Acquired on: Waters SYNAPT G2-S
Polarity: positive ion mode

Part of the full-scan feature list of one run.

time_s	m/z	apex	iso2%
301	174.013	1.8e3	-
301	274.027	1.5e3	-
301	520.034	1.4e3	-
301	766.044	1.3e3	-
301	338.019	1.2e3	-
301	684.039	1.2e3	-
301	195.996	1.1e3	-
301	162.014	1.1e3	-
301	383.040	1.0e3	-
301	666.029	1.0e3	-
301	629.047	9.8e2	-
301	697.025	4.9e2	-
301	547.042	4.8e2	-
301	301.036	4.8e2	-
301	757.040	4.4e2	-
301	442.003	4.4e2	-
302	219.035	2.5e3	-
302	120.966	1.8e3	-
302	233.063	1.7e3	-
302	180.991	1.6e3	-
302	158.019	1.1e3	-
302	344.995	9.9e2	-
302	511.039	9.8e2	-
302	508.999	9.2e2	-
302	248.149	8.8e2	-
302	673.003	8.4e2	-
302	757.048	8.2e2	-
302	262.993	7.1e2	-
302	779.027	6.5e2	-
302	837.011	6.2e2	-
302	546.954	6.1e2	-
302	262.981	6.0e2	-
302	755.009	5.4e2	-
302	373.050	5.0e2	-
302	465.042	5.0e2	-
302	201.024	4.9e2	-
302	116.991	4.6e2	-
303	331.039	1.7e3	-
303	218.050	9.5e2	-
303	485.009	6.7e2	-
303	675.050	5.4e2	-
303	217.019	4.5e2	-
304	242.051	1.6e3	-
304	321.003	7.1e2	-
304	239.002	6.7e2	-
304	220.069	6.4e2	-
304	300.946	5.9e2	-
304	136.940	5.7e2	-
304	451.019	4.7e2	-
304	464.951	4.3e2	-
305	262.077	6.1e2	-
306	411.161	1.9e3	-
306	141.066	9.8e2	-
306	235.009	7.6e2	-
306	379.119	6.1e2	-
306	190.045	5.9e2	-
306	209.117	5.5e2	-
306	144.927	5.0e2	-
306	248.097	4.8e2	-
306	299.012	4.3e2	-
307	187.045	1.9e3	-
307	382.050	1.8e3	-
307	325.139	1.2e3	-
307	144.047	1.2e3	-
307	337.090	1.2e3	-
307	177.025	9.2e2	-
307	251.136	8.3e2	-
307	206.043	7.5e2	-
307	427.135	7.4e2	-
307	227.128	6.4e2	-
307	333.019	5.9e2	-
308	226.116	9.5e2	-
308	263.138	5.9e2	-
308	208.105	5.0e2	-
310	671.078	2.1e3	-
310	378.982	1.5e3	16
310	221.003	1.0e3	-
310	687.052	9.0e2	-
310	199.021	7.6e2	-
310	649.096	7.2e2	-
310	171.003	5.3e2	-
310	192.998	4.7e2	-
311	164.995	1.3e3	-
311	201.074	1.1e3	-
311	262.038	8.6e2	-
311	684.113	5.6e2	-
311	355.263	5.6e2	-
311	183.074	4.7e2	-
311	236.150	4.4e2	-
312	240.096	1.6e3	-
312	186.087	9.2e2	-
312	216.032	9.1e2	-
312	271.060	4.8e2	-
313	157.061	9.8e2	-
313	166.067	4.4e2	-
314	398.024	1.3e3	-
314	174.088	7.2e2	-
314	245.148	6.7e2	-
314	111.055	6.4e2	-
314	348.993	5.2e2	-
314	307.135	5.0e2	-
314	197.053	4.5e2	-
315	184.037	2.5e3	-
315	123.055	1.9e3	-
315	132.102	1.0e3	-
315	256.069	6.6e2	-
316	141.066	1.0e3	-
316	340.093	7.6e2	-
317	255.134	1.7e3	-
317	254.111	8.5e2	-
317	333.141	6.7e2	-
317	100.076	6.0e2	-
317	114.055	4.4e2	-
318	309.096	1.6e3	-
318	267.136	5.3e2	-
318	361.069	4.4e2	-
319	293.122	1.6e3	-
319	269.111	9.4e2	-
319	187.108	7.2e2	-
319	229.129	6.8e2	-
319	230.096	6.6e2	-
319	161.110	5.1e2	-
320	705.380	2.0e3	-
320	166.098	8.5e2	-
320	264.999	6.7e2	-
320	146.082	6.6e2	-
320	227.042	6.0e2	-
320	194.043	5.9e2	-
320	447.091	4.6e2	-
320	199.069	4.4e2	-
320	138.055	4.4e2	-
321	130.050	1.7e3	-
321	186.107	1.2e3	-
321	249.025	1.1e3	-
321	146.118	8.6e2	-
321	305.300	6.1e2	-
322	221.128	1.2e3	-
322	294.181	6.8e2	-
323	304.165	1.8e3	-
323	261.123	1.3e3	-
323	242.158	1.0e3	-
325	240.054	9.5e2	-
325	307.100	6.2e2	-
325	381.019	4.7e2	-
326	152.082	1.8e3	-
326	156.077	1.3e3	-
326	181.037	1.0e3	-
326	180.077	7.1e2	-
326	239.139	6.8e2	-
326	120.011	6.7e2	-
326	220.070	5.4e2	-
326	203.019	5.3e2	-
327	153.041	1.1e3	-
327	279.169	1.1e3	-
327	238.074	9.9e2	-
327	209.128	9.7e2	-
327	343.064	7.5e2	-
327	134.097	6.3e2	-
327	202.071	5.7e2	-
328	283.140	1.8e3	-
328	230.114	5.0e2	-
329	269.118	4.9e2	-
330	280.166	9.1e2	-
330	303.112	7.8e2	-
330	200.103	6.7e2	-
330	104.071	4.5e2	-
331	413.122	9.0e2	-
331	252.160	6.2e2	-
331	282.180	5.8e2	-
331	147.091	5.0e2	-
331	161.107	4.8e2	-
331	347.072	4.5e2	-
332	325.088	2.3e3	-
332	398.025	1.3e3	-
332	159.029	8.9e2	-
332	144.044	6.7e2	-
332	196.097	5.7e2	-
332	269.124	5.4e2	-
332	127.050	4.8e2	-
332	335.094	4.6e2	-
333	285.155	2.5e3	-
333	200.011	2.1e3	-
333	230.158	1.3e3	-
333	256.069	8.6e2	-
333	298.093	6.5e2	-
333	414.000	6.2e2	-
333	697.147	5.9e2	-
333	381.174	5.0e2	-
333	273.076	4.7e2	-
334	240.096	1.8e3	-
334	204.068	8.3e2	-
334	224.092	6.0e2	-
334	159.077	5.5e2	-
334	197.054	4.5e2	-
335	223.108	2.1e3	-
335	190.119	2.0e3	-
336	290.123	7.4e2	-
336	155.043	4.5e2	-
337	113.023	2.0e3	-
337	155.081	1.0e3	-
337	348.992	6.4e2	-
337	256.166	4.7e2	-
338	311.038	1.1e3	-
338	229.129	9.1e2	-
338	203.139	5.9e2	-
338	327.010	4.6e2	-
338	166.098	4.4e2	-
339	253.129	8.4e2	-
342	261.123	2.5e3	-
342	271.059	1.1e3	-
343	170.032	7.5e2	-
343	275.160	7.0e2	-
343	437.154	5.5e2	-
344	334.176	9.2e2	-
344	202.070	5.1e2	-
344	154.058	4.6e2	-
345	134.097	6.6e2	-
345	343.063	6.2e2	-
345	145.050	6.2e2	-
346	239.138	9.0e2	-
346	359.036	4.9e2	-
346	264.157	4.5e2	-
347	132.065	4.6e2	-
347	158.117	4.5e2	-
348	325.088	2.1e3	-
348	204.069	9.3e2	-
349	326.088	8.8e2	-
349	173.092	6.3e2	-
350	265.155	1.1e3	-
350	133.073	6.6e2	-
350	167.070	4.6e2	-
351	346.054	5.5e2	-
352	154.134	8.2e2	-
352	323.217	7.0e2	-
352	115.050	4.8e2	-
353	114.066	1.2e3	-
353	136.048	9.5e2	-
353	525.284	8.7e2	-
353	394.215	7.0e2	-
354	152.057	8.8e2	-
355	461.258	5.1e2	-
355	593.300	4.8e2	-
357	264.159	1.2e3	-
357	198.123	9.9e2	-
357	310.175	6.8e2	-
357	169.036	5.4e2	-
357	171.098	4.8e2	-
358	244.129	1.7e3	-
358	271.060	1.6e3	-
358	281.099	9.3e2	-
358	143.034	8.2e2	-
358	152.071	6.9e2	-
358	192.123	6.3e2	-
359	168.065	1.1e3	-
359	109.076	7.3e2	-
359	131.049	4.4e2	-
361	266.149	7.0e2	-
361	238.144	5.2e2	-
362	298.092	1.2e3	-
362	156.066	6.3e2	-
362	146.081	5.2e2	-
363	173.092	1.8e3	-
363	156.102	1.3e3	-
363	128.070	9.6e2	-
363	382.108	8.2e2	-
363	304.102	6.2e2	-
364	190.144	2.4e3	-
364	283.139	8.5e2	-
364	171.095	7.0e2	-
365	159.076	7.0e2	-
365	144.113	6.1e2	-
365	302.152	5.4e2	-
365	177.104	4.9e2	-
366	167.070	7.2e2	-
366	101.035	4.5e2	-
366	211.114	4.4e2	-
367	180.102	1.7e3	-
367	104.070	1.1e3	-
367	221.128	5.9e2	-
367	111.055	5.0e2	-
368	128.082	2.2e3	-
369	126.055	1.7e3	-
369	112.076	8.2e2	-
369	297.635	4.7e2	-
370	279.133	2.3e3	-
370	164.071	1.6e3	-
370	319.126	1.4e3	-
370	432.085	1.3e3	10
370	410.104	1.2e3	-
370	335.100	1.1e3	-
370	211.144	9.6e2	-
370	257.080	8.9e2	-
370	307.078	8.3e2	-
370	297.704	7.4e2	-
370	297.786	5.4e2	-
370	245.112	4.8e2	-
371	335.072	1.6e3	-
371	448.060	1.4e3	25
371	332.132	9.3e2	-
371	175.108	8.5e2	-
371	297.742	5.2e2	-
371	297.536	4.8e2	-
371	297.669	4.4e2	-
373	141.066	6.6e2	-
373	259.077	6.1e2	-
373	180.087	4.8e2	-
373	293.150	4.5e2	-
374	145.050	2.5e3	-
374	163.060	1.5e3	-
374	177.104	9.6e2	-
374	315.165	7.9e2	-
374	289.091	7.4e2	-
374	196.097	6.3e2	-
374	273.108	6.0e2	-
374	109.028	5.8e2	-
374	228.069	5.5e2	-
375	130.098	1.9e3	-
375	286.176	1.4e3	-
375	325.112	7.3e2	-
375	134.081	5.0e2	-
375	260.125	4.8e2	-
375	252.054	4.3e2	-
376	367.149	2.3e3	-
376	270.064	1.4e3	-
376	273.180	1.1e3	-
376	316.211	1.0e3	-
376	122.060	9.2e2	-
376	203.102	6.6e2	-
376	222.160	5.2e2	-
376	143.081	4.4e2	-
376	341.082	4.4e2	-
377	526.176	1.6e3	-
377	243.145	9.4e2	-
377	283.129	9.0e2	-
377	302.087	5.4e2	-
377	380.153	5.0e2	-
377	208.097	4.9e2	-
378	346.222	1.1e3	-
378	347.097	8.0e2	-
378	235.108	6.5e2	-
379	344.206	1.3e3	-
379	547.104	1.2e3	-
379	281.113	1.1e3	-
379	216.123	8.9e2	-
379	361.365	8.8e2	-
379	142.086	8.4e2	-
380	338.087	2.4e3	-
380	162.055	8.0e2	-
380	138.055	6.1e2	-
380	185.128	4.6e2	-
381	295.165	2.0e3	-
381	251.139	1.3e3	-
381	176.092	1.0e3	-
381	242.158	7.5e2	-
381	258.099	7.2e2	-
382	291.145	7.8e2	-
382	219.048	7.5e2	-
383	212.092	1.5e3	-
383	323.160	9.2e2	-
383	231.144	6.4e2	-
383	243.066	6.4e2	-
383	271.063	5.3e2	-
384	491.098	1.7e3	20
384	231.146	5.5e2	-
385	410.104	2.5e3	8
385	535.088	2.4e3	-
385	307.077	1.8e3	-
385	116.071	1.3e3	-
385	189.033	1.3e3	-
385	311.161	1.1e3	-
385	191.048	1.0e3	-
385	172.061	8.3e2	-
385	287.069	7.6e2	-
385	289.139	6.0e2	-
385	350.171	5.3e2	-
385	227.102	4.6e2	-
386	158.081	2.4e3	-
386	247.129	1.4e3	-
386	157.097	1.4e3	-
386	224.128	1.2e3	-
386	154.050	1.2e3	-
386	175.119	9.6e2	-
386	351.104	6.4e2	-
386	115.086	6.3e2	-
386	100.076	5.3e2	-
386	291.105	5.0e2	-
386	132.102	5.0e2	-
387	247.165	1.3e3	-
387	201.123	1.3e3	-
387	289.176	1.2e3	-
387	475.125	1.1e3	-
387	341.170	1.1e3	-
387	230.114	9.0e2	-
387	395.094	6.6e2	-
387	158.093	6.5e2	-
387	305.163	4.6e2	-
387	332.206	4.5e2	-
389	166.086	1.4e3	-
389	305.160	8.8e2	-
389	113.071	4.4e2	-
